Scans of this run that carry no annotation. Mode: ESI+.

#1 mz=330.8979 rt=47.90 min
98.9846: 158
240.8666: 33
257.8804: 21
258.8772: 201
268.2635: 143
269.2668: 999
270.2700: 96
284.8561: 67
301.8698: 27
302.8670: 227

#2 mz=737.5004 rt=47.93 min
57.9974: 19
59.0500: 34
90.9771: 36
95.9488: 19
184.0738: 132
222.2174: 22
232.0175: 24
539.6750: 24
728.7371: 22
737.5050: 999

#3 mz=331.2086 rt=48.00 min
98.9846: 148
240.8664: 44
258.8772: 215
268.2633: 126
269.2667: 805
270.2699: 121
284.8562: 72
302.8668: 264
303.8671: 25
331.2089: 999

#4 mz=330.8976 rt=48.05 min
98.9846: 145
240.8663: 34
257.8802: 19
258.8771: 185
268.2633: 140
269.2667: 999
270.2697: 97
284.8560: 56
301.8694: 20
302.8669: 216

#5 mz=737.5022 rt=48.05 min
59.0499: 26
80.9487: 18
90.9773: 67
140.1214: 16
184.0736: 73
280.9745: 18
351.9131: 19
441.9629: 17
650.3180: 17
737.5028: 999

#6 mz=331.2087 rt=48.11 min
98.9847: 153
240.8670: 40
258.8773: 206
268.2635: 129
269.2668: 848
270.2700: 111
284.8563: 69
302.8669: 223
303.8669: 22
331.2090: 999

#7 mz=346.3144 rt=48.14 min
95.0862: 55
210.8737: 68
212.8719: 81
266.2479: 106
270.8778: 73
274.8716: 105
284.2583: 999
285.2615: 330
318.0352: 50
338.8005: 77

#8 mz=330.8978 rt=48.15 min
98.9846: 160
240.8663: 31
257.8794: 16
258.8771: 173
268.2635: 144
269.2668: 999
270.2700: 97
284.8562: 56
301.8712: 24
302.8670: 219

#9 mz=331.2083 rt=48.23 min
98.9846: 181
240.8662: 42
258.8772: 205
268.2634: 118
269.2667: 870
270.2698: 127
284.8562: 72
302.8670: 273
303.8673: 29
331.2088: 999

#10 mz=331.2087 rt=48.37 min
98.9846: 169
240.8663: 38
258.8772: 210
268.2633: 114
269.2667: 813
270.2699: 116
284.8559: 70
302.8669: 261
303.8682: 27
331.2089: 999

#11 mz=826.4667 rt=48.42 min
90.9773: 94
184.0739: 117
314.1626: 311
315.1672: 235
316.1623: 999
346.1730: 249
364.1834: 258
569.3958: 84
570.3879: 410
600.3945: 111

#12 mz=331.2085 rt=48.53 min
98.9846: 173
240.8661: 45
258.8771: 256
268.2633: 126
269.2667: 838
270.2700: 125
284.8560: 75
302.8669: 309
303.8683: 29
331.2089: 999

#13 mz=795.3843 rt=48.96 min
86.0972: 30
90.9772: 53
184.0743: 40
272.9828: 121
274.9789: 180
348.9901: 171
350.9872: 999
351.9904: 60
467.3852: 175
609.6105: 36

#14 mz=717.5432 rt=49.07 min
59.0500: 384
96.9206: 50
101.0601: 261
146.9789: 58
158.9352: 52
184.0742: 73
435.2879: 86
467.3857: 262
702.5164: 71
717.5461: 999

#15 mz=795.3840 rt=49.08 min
90.9771: 39
184.0742: 31
272.9828: 113
274.9795: 128
348.9902: 141
349.9935: 40
350.9869: 999
428.7632: 30
467.3853: 173
468.3884: 36

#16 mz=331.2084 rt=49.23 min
98.9846: 148
240.8667: 44
258.8771: 234
268.2635: 124
269.2668: 821
270.2697: 130
284.8560: 81
302.8669: 275
303.8678: 30
331.2089: 999

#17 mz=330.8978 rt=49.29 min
98.9847: 168
240.8668: 32
257.8806: 20
258.8771: 186
268.2635: 144
269.2668: 999
270.2700: 80
284.8565: 63
301.8702: 21
302.8671: 224

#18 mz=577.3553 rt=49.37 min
90.9768: 33
91.0574: 18
272.8730: 20
281.9888: 17
287.1447: 19
497.2776: 67
505.3306: 26
577.3532: 999

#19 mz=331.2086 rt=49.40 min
98.9846: 182
240.8663: 46
258.8771: 263
268.2632: 142
269.2667: 851
270.2698: 128
284.8560: 75
302.8667: 286
303.8680: 31
331.2088: 999

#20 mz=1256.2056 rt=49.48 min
519.8515: 455
521.8488: 470
523.8467: 284
613.7715: 408
614.7727: 325
615.7709: 999
639.7526: 404
640.7523: 380
641.7496: 997
659.7601: 477

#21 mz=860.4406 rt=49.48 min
86.0970: 999
181.0266: 338
248.0027: 312
291.9925: 572
310.0033: 164
474.2978: 315
476.3128: 411
498.2981: 753
500.3122: 543
560.2087: 181

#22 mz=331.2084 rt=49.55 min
98.9846: 167
240.8664: 44
258.8772: 211
268.2635: 125
269.2668: 825
270.2701: 128
284.8562: 73
302.8669: 257
303.8674: 24
331.2089: 999

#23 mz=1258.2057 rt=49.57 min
521.8489: 521
523.8476: 463
615.7701: 493
616.7728: 427
617.7689: 999
641.7512: 378
642.7501: 377
643.7480: 919
659.7586: 230
661.7585: 458

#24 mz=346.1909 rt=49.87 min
212.8722: 54
255.1566: 77
266.2473: 103
273.1674: 66
274.8717: 60
284.2584: 999
285.2615: 250
287.1465: 58
338.7998: 55
346.1925: 333

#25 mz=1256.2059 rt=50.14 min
519.8516: 367
521.8495: 433
523.8476: 277
613.7723: 416
614.7742: 355
615.7710: 999
639.7523: 331
640.7533: 331
641.7499: 944
659.7604: 473

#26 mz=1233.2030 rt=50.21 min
521.8493: 474
523.8464: 420
609.7772: 398
615.7698: 438
616.7723: 378
617.7687: 890
641.7495: 415
642.7517: 345
643.7480: 999
661.7584: 444

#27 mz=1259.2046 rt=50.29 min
521.8497: 298
523.8474: 675
525.8446: 352
617.7681: 590
618.7704: 528
619.7665: 999
643.7483: 522
644.7477: 468
645.7466: 928
663.7578: 437

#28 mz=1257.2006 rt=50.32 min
521.8494: 552
523.8478: 452
615.7705: 536
616.7725: 433
617.7692: 999
641.7501: 512
642.7511: 412
643.7484: 923
660.7629: 214
661.7587: 502

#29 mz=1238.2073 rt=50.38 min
517.8538: 302
519.8522: 444
521.8491: 435
611.7725: 331
612.7752: 274
613.7720: 999
637.7545: 244
639.7520: 926
647.7438: 240
657.7623: 535

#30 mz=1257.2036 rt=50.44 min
521.8491: 529
523.8478: 397
615.7704: 488
616.7728: 363
617.7692: 999
641.7508: 418
642.7512: 388
643.7485: 950
660.7640: 190
661.7590: 410

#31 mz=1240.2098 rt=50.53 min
519.8513: 471
521.8490: 440
523.8484: 342
613.7723: 438
614.7728: 334
615.7714: 999
639.7510: 358
640.7545: 301
641.7496: 973
659.7609: 499

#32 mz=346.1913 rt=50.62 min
95.0859: 60
212.8717: 57
255.1568: 76
266.2475: 103
273.1676: 54
274.8710: 59
284.2582: 999
285.2616: 264
287.1469: 58
346.1920: 331

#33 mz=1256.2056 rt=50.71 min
519.8518: 451
521.8497: 419
523.8479: 235
613.7729: 414
614.7745: 336
615.7712: 999
639.7519: 347
640.7552: 302
641.7499: 986
659.7608: 509

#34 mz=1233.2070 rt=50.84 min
521.8495: 572
609.7767: 425
615.7705: 470
616.7740: 395
617.7686: 999
635.7573: 375
641.7502: 445
642.7526: 365
643.7484: 991
661.7584: 444

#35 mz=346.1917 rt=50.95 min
95.0859: 60
212.8720: 72
255.1571: 80
266.2480: 104
274.8722: 73
284.2583: 999
285.2617: 239
338.8000: 55
343.1617: 58
346.1920: 343

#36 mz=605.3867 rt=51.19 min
86.0970: 11
89.0600: 12
90.9770: 21
349.2405: 11
364.7781: 15
396.9980: 14
605.3875: 999

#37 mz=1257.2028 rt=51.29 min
519.8525: 201
521.8489: 480
523.8470: 467
615.7704: 579
616.7728: 420
617.7686: 999
641.7497: 453
642.7508: 407
643.7490: 957
661.7601: 441

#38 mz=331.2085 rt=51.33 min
98.9845: 167
240.8662: 41
258.8770: 230
268.2634: 134
269.2667: 857
270.2699: 117
284.8561: 74
302.8669: 268
303.8672: 25
331.2088: 999

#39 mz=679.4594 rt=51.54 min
57.0344: 9
59.0500: 12
88.9287: 9
89.0601: 12
90.9774: 16
184.0741: 16
245.1944: 9
271.8808: 9
350.9878: 10
679.4603: 999

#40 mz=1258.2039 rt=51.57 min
521.8502: 434
523.8484: 342
615.7711: 459
616.7722: 359
617.7695: 860
641.7515: 450
642.7495: 335
643.7483: 999
660.7593: 216
661.7579: 372

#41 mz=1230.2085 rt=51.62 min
517.8539: 220
519.8519: 391
521.8486: 320
611.7739: 310
612.7756: 251
613.7731: 999
637.7545: 277
638.7548: 249
639.7521: 993
657.7635: 526

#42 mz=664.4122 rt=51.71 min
56.0503: 121
231.2111: 99
248.2379: 199
262.2532: 123
314.1645: 119
315.1656: 301
316.1623: 999
346.1724: 194
364.1828: 121
570.3874: 181

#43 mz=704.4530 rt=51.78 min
59.0500: 71
89.0601: 72
90.9773: 223
184.0734: 72
348.1957: 288
353.2687: 77
408.2539: 390
454.2604: 351
555.0880: 51
704.4533: 999

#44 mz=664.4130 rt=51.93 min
56.0503: 72
231.2106: 99
248.2374: 246
262.2523: 105
314.1641: 150
315.1653: 347
316.1620: 999
346.1729: 167
364.1852: 117
570.3878: 220

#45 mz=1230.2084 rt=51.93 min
517.8549: 263
519.8516: 387
521.8481: 313
611.7734: 319
612.7775: 214
613.7728: 999
637.7554: 286
638.7560: 212
639.7515: 912
657.7633: 546

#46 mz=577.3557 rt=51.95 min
66.9134: 136
81.0703: 22
90.9771: 27
272.8729: 20
287.1448: 21
302.8690: 23
345.1855: 20
458.5574: 19
497.2820: 79
577.3608: 999

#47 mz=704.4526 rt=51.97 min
59.0500: 64
90.9773: 217
184.0734: 162
334.2238: 72
348.1962: 348
408.2549: 495
409.2438: 55
454.2622: 467
550.3995: 61
704.4526: 999

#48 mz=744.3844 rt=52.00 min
59.0499: 67
73.0113: 62
170.9447: 121
184.0736: 111
315.1303: 131
317.1451: 999
335.1558: 418
356.1566: 332
389.1486: 329
407.1621: 236

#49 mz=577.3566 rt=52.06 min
90.9768: 23
102.8893: 17
216.9035: 18
272.8734: 31
487.3170: 35
490.2723: 18
497.2781: 40
505.3300: 21
517.3344: 23
577.3521: 999

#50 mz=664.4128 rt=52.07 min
56.0503: 143
90.9772: 120
148.0132: 156
248.2369: 231
314.1626: 170
315.1661: 323
316.1622: 999
346.1729: 133
364.1830: 119
570.3885: 193

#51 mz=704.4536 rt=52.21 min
59.0499: 126
90.9771: 167
184.0734: 62
348.1969: 389
360.2142: 58
392.1879: 113
408.2543: 397
409.2418: 54
454.2602: 306
704.4514: 999

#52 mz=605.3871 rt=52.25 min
50.0457: 9
82.9995: 11
90.9771: 41
91.9076: 10
119.1154: 12
119.1372: 13
366.7740: 12
446.8704: 13
562.2101: 13
605.3878: 999

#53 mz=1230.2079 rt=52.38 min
517.8546: 236
519.8524: 435
521.8492: 312
611.7752: 315
612.7770: 234
613.7729: 881
637.7534: 283
638.7566: 194
639.7523: 999
657.7631: 536

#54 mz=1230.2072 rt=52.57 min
517.8531: 262
519.8517: 444
521.8488: 369
611.7728: 325
612.7755: 252
613.7728: 999
637.7526: 308
638.7543: 240
639.7524: 916
657.7629: 499

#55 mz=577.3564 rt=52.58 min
81.0704: 18
84.8702: 14
90.9766: 63
101.0414: 14
352.8267: 26
487.3205: 21
497.2754: 65
505.3313: 26
577.3519: 999

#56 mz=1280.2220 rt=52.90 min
517.8539: 239
519.8514: 447
521.8493: 385
611.7739: 343
612.7769: 216
613.7732: 999
637.7537: 263
638.7556: 222
639.7524: 998
657.7629: 476

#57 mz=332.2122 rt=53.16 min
98.9846: 178
242.8638: 67
259.8774: 136
260.8749: 457
269.2667: 145
270.2699: 549
286.8540: 144
303.8675: 173
304.8646: 511
332.2124: 999

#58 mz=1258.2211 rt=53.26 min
519.8520: 406
521.8501: 465
523.8474: 284
613.7727: 354
614.7760: 279
615.7716: 938
639.7532: 321
640.7540: 317
641.7506: 999
659.7609: 460

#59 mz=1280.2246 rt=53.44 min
517.8535: 234
519.8519: 365
521.8501: 325
611.7736: 360
612.7755: 234
613.7729: 999
637.7535: 280
638.7548: 212
639.7523: 964
657.7630: 477

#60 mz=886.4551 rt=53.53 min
86.0970: 553
167.9799: 189
248.0023: 227
291.9918: 307
411.1915: 270
498.2972: 658
500.3143: 192
502.3298: 321
730.4388: 999
731.4411: 362

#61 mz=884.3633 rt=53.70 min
167.9799: 174
185.9908: 80
271.9270: 110
411.1908: 267
413.2064: 87
462.1355: 67
476.2140: 138
687.3933: 65
730.4390: 999
731.4409: 181

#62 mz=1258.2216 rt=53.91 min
519.8516: 349
521.8494: 385
523.8474: 230
613.7726: 339
614.7744: 274
615.7711: 999
639.7516: 326
640.7534: 305
641.7496: 919
659.7608: 474

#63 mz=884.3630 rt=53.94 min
167.9798: 195
185.9909: 90
271.9268: 116
299.1956: 74
411.1902: 243
413.2066: 93
462.1358: 82
476.2138: 150
730.4389: 999
731.4448: 205

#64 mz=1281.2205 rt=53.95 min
519.8524: 407
521.8491: 391
523.8483: 221
613.7714: 392
614.7737: 312
615.7713: 963
639.7532: 325
640.7542: 299
641.7500: 999
659.7612: 451

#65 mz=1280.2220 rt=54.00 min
517.8538: 226
519.8519: 443
521.8500: 324
611.7744: 331
612.7759: 213
613.7736: 999
637.7548: 296
638.7555: 213
639.7527: 947
657.7633: 511

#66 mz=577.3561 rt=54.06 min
81.0703: 26
86.0968: 26
95.0858: 32
184.0721: 23
272.8717: 23
290.2435: 25
497.2762: 36
505.3280: 32
517.3270: 21
577.3528: 999

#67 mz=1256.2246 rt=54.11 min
517.8530: 228
519.8515: 385
521.8488: 309
611.7743: 276
612.7761: 204
613.7727: 957
637.7543: 252
638.7540: 181
639.7518: 999
657.7626: 493

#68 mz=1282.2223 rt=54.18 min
519.8518: 436
521.8497: 456
523.8474: 254
613.7733: 392
614.7742: 332
615.7717: 999
639.7507: 356
640.7535: 299
641.7510: 965
659.7615: 477

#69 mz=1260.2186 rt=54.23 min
521.8495: 522
523.8473: 428
615.7708: 541
616.7720: 435
617.7680: 941
641.7498: 454
642.7515: 407
643.7485: 999
659.7645: 215
661.7592: 448

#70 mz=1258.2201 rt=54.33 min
519.8513: 365
521.8492: 419
523.8481: 284
613.7725: 430
614.7741: 300
615.7708: 968
639.7520: 378
640.7533: 359
641.7496: 999
659.7603: 527

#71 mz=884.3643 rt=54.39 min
167.9800: 175
271.9271: 135
411.1908: 256
413.2074: 75
435.1895: 72
460.1227: 103
462.1373: 84
476.2163: 113
730.4400: 999
731.4431: 199

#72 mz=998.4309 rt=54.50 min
86.0970: 320
146.9818: 667
184.0736: 72
311.2586: 110
500.3123: 53
571.4732: 116
578.2905: 55
593.4535: 999
594.4570: 196
717.4489: 87

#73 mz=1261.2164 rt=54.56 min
523.8476: 699
525.8459: 416
617.7683: 721
618.7704: 539
619.7681: 999
643.7484: 790
644.7494: 608
645.7467: 974
662.7602: 304
663.7589: 412

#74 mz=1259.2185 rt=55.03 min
521.8489: 499
523.8481: 390
615.7706: 454
616.7719: 388
617.7693: 999
641.7501: 487
642.7511: 394
643.7484: 979
659.7607: 241
661.7592: 470

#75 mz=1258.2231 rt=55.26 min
519.8515: 405
521.8494: 383
523.8474: 228
613.7714: 352
614.7733: 338
615.7709: 916
639.7516: 336
640.7534: 309
641.7497: 999
659.7607: 463

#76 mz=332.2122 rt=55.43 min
98.9846: 171
242.8644: 56
259.8776: 110
260.8747: 357
269.2669: 144
270.2698: 505
286.8540: 118
303.8677: 138
304.8646: 409
332.2124: 999

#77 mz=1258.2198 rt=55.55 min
519.8510: 383
521.8495: 340
523.8481: 215
613.7734: 393
614.7742: 298
615.7711: 953
639.7520: 328
640.7527: 314
641.7498: 999
659.7595: 448

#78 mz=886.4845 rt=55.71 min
86.0969: 71
146.9818: 54
290.2460: 55
351.2990: 41
476.3134: 46
558.4857: 999
559.4887: 386
560.4926: 87
730.4379: 117
731.4384: 37

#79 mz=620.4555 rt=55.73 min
57.0705: 30
59.0498: 34
81.0704: 30
262.2526: 68
320.2241: 101
338.2363: 999
339.2393: 79
356.2468: 594
357.2504: 42
526.4261: 68

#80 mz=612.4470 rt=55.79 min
76.0764: 64
264.2686: 999
265.2722: 81
350.2161: 99
368.2275: 78
376.2346: 105
380.2276: 140
393.2479: 73
394.2432: 951
395.2456: 82

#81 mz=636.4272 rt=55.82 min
250.2530: 82
262.2529: 999
263.2564: 137
280.2637: 127
328.1928: 107
354.2090: 718
355.2102: 64
372.2188: 43
560.4125: 136
590.4227: 41

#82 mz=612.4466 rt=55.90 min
264.2685: 999
265.2718: 98
350.2171: 121
368.2281: 62
376.2314: 127
380.2277: 167
393.2451: 63
394.2432: 882
395.2460: 95
470.4717: 48

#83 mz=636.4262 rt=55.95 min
250.2523: 76
262.2528: 999
263.2563: 150
280.2632: 135
328.1929: 102
353.2119: 29
354.2087: 638
355.2111: 66
372.2204: 41
560.4119: 105

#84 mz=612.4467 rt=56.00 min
264.2685: 999
265.2724: 91
338.2365: 41
350.2173: 121
368.2284: 53
376.2329: 104
380.2278: 140
393.2478: 75
394.2430: 929
395.2449: 91

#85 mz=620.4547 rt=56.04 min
262.2525: 23
313.2049: 18
320.2235: 120
338.2364: 999
339.2390: 89
356.2469: 633
357.2499: 47
366.2311: 23
526.4288: 73
556.4424: 17

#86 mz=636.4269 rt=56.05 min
250.2536: 84
262.2527: 999
263.2561: 151
280.2631: 135
328.1934: 111
354.2087: 672
355.2112: 67
372.2190: 45
560.4123: 149
590.4195: 40

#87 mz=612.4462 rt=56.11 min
59.0499: 53
264.2684: 999
265.2722: 71
350.2163: 130
376.2328: 120
380.2281: 154
393.2465: 78
394.2430: 933
395.2448: 110
470.4713: 42

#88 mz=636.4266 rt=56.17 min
250.2527: 74
262.2527: 999
263.2562: 155
280.2635: 143
328.1931: 95
354.2086: 679
355.2117: 75
372.2179: 44
560.4127: 164
590.4188: 42

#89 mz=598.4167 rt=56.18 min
56.0503: 254
231.2106: 265
248.2371: 441
262.2527: 199
312.1661: 999
342.1765: 215
344.1922: 84
362.2028: 142
550.3962: 367
580.4072: 76

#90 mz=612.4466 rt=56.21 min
59.0500: 84
264.2685: 999
265.2710: 87
350.2167: 99
368.2281: 51
376.2321: 143
380.2267: 152
393.2478: 63
394.2432: 828
395.2458: 110

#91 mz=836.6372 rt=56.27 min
86.0969: 86
104.1076: 48
262.2527: 309
263.2558: 58
280.2626: 38
299.9747: 34
301.1412: 124
462.3358: 50
558.4857: 999
559.4879: 150

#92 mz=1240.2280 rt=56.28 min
517.8536: 225
519.8515: 410
521.8492: 364
611.7739: 291
612.7769: 195
613.7731: 999
637.7548: 232
638.7547: 211
639.7519: 943
657.7630: 439

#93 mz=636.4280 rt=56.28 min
184.0736: 57
250.2531: 64
262.2528: 999
263.2565: 134
280.2640: 138
328.1923: 133
354.2088: 785
355.2118: 76
372.2206: 74
560.4134: 137

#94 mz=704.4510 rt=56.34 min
59.0500: 63
81.0705: 39
86.0970: 102
184.0734: 999
185.0776: 73
348.1966: 198
392.1867: 37
408.2553: 225
454.2600: 235
704.4542: 624

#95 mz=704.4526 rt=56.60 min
59.0500: 85
86.0969: 75
184.0733: 999
185.0772: 143
348.1959: 221
392.1877: 70
408.2543: 329
409.2436: 74
454.2607: 288
704.4534: 760

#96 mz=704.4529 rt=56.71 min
59.0499: 83
86.0972: 104
90.9773: 78
184.0734: 999
185.0772: 126
315.1295: 77
348.1971: 241
408.2537: 334
454.2609: 343
704.4528: 978

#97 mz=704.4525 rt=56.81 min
86.0970: 76
89.0601: 37
90.9773: 42
184.0734: 999
185.0767: 124
348.1960: 236
360.2144: 44
408.2531: 304
454.2596: 324
704.4520: 747

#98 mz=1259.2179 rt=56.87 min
521.8500: 513
523.8479: 425
615.7713: 472
616.7722: 406
617.7688: 888
633.7601: 282
641.7502: 420
642.7517: 401
643.7485: 999
661.7596: 474

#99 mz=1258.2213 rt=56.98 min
519.8517: 362
521.8491: 399
523.8474: 249
613.7720: 433
614.7744: 362
615.7712: 983
639.7529: 370
640.7532: 332
641.7497: 999
659.7606: 491

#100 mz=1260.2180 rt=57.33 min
521.8494: 557
523.8470: 379
615.7702: 549
616.7721: 433
617.7689: 979
641.7501: 445
642.7515: 426
643.7486: 999
659.7609: 224
661.7584: 459

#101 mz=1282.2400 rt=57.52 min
517.8535: 230
519.8516: 371
521.8488: 336
611.7723: 292
612.7764: 222
613.7730: 896
637.7553: 243
638.7565: 183
639.7514: 999
657.7637: 455

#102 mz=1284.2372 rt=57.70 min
519.8522: 364
521.8492: 362
523.8477: 231
613.7719: 352
614.7744: 296
615.7710: 887
639.7535: 349
640.7544: 266
641.7501: 999
659.7609: 453

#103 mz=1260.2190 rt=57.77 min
521.8494: 531
523.8480: 369
615.7703: 517
616.7720: 400
617.7696: 999
641.7499: 471
642.7507: 409
643.7484: 976
659.7609: 235
661.7586: 483

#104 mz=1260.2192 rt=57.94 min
521.8492: 521
523.8474: 413
615.7704: 534
616.7726: 426
617.7697: 906
641.7504: 468
642.7523: 412
643.7488: 999
659.7606: 206
661.7595: 497

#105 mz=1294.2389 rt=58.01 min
517.8533: 213
519.8517: 465
521.8499: 339
572.6730: 184
611.7736: 291
612.7781: 200
613.7734: 979
637.7549: 261
639.7516: 999
657.7633: 446

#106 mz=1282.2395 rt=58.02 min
517.8546: 213
519.8516: 380
521.8494: 323
611.7744: 304
612.7758: 191
613.7731: 916
637.7548: 271
638.7545: 214
639.7522: 999
657.7629: 419

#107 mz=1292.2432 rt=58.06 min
517.8535: 349
519.8513: 402
570.6777: 138
609.7772: 167
610.7785: 119
611.7750: 882
635.7572: 155
636.7560: 127
637.7535: 999
655.7650: 442

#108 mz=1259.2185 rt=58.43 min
521.8498: 545
523.8475: 451
615.7698: 486
616.7736: 420
617.7692: 999
641.7496: 464
642.7510: 385
643.7488: 995
659.7609: 225
661.7574: 449

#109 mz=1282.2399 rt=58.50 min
517.8530: 186
519.8521: 365
521.8492: 332
611.7726: 264
612.7747: 173
613.7731: 933
637.7551: 257
638.7564: 194
639.7524: 999
657.7630: 454

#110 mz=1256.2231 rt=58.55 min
517.8538: 237
519.8523: 430
521.8496: 333
611.7738: 297
612.7762: 184
613.7733: 961
637.7545: 259
638.7573: 206
639.7518: 999
657.7628: 483

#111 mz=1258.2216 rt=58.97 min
519.8510: 436
521.8489: 492
523.8474: 270
613.7715: 499
614.7731: 341
615.7713: 999
639.7523: 443
640.7536: 336
641.7499: 992
659.7615: 526

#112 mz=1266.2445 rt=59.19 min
517.8538: 287
519.8517: 420
521.8493: 347
611.7742: 328
612.7745: 240
613.7731: 958
637.7527: 297
638.7553: 274
639.7518: 999
657.7630: 463

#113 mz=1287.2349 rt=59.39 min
521.8492: 304
523.8477: 621
525.8455: 333
617.7697: 653
618.7712: 539
619.7682: 999
643.7488: 571
644.7484: 506
645.7461: 980
663.7576: 461

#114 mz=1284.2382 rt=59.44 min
519.8517: 373
521.8496: 383
523.8478: 230
613.7722: 366
614.7747: 326
615.7711: 999
639.7521: 337
640.7542: 325
641.7500: 965
659.7605: 471

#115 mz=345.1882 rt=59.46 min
81.0691: 114
95.0845: 140
109.1000: 127
123.1170: 63
255.1569: 71
279.2319: 82
283.2458: 72
284.2584: 757
343.1649: 69
345.1894: 999

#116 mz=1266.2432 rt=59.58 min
517.8533: 243
519.8515: 437
521.8490: 376
611.7736: 303
612.7770: 211
613.7727: 999
637.7542: 271
638.7567: 214
639.7520: 919
657.7626: 482

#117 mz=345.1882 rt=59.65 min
81.0689: 103
95.0843: 155
109.0997: 112
123.1152: 65
277.2166: 65
279.2318: 98
283.2464: 73
284.2583: 691
343.1648: 85
345.1894: 999

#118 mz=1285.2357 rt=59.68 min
521.8492: 485
523.8477: 455
615.7701: 560
616.7716: 405
617.7689: 920
641.7502: 516
642.7518: 458
643.7479: 999
659.7597: 222
661.7586: 455

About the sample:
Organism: Bathymodiolus childressi
Mass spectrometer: Q Exactive
Preparation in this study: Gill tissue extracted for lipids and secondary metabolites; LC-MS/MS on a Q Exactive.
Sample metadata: material: gill tissue
Dataset: Bathymodiolus comp
Keywords: metabolomics
Repository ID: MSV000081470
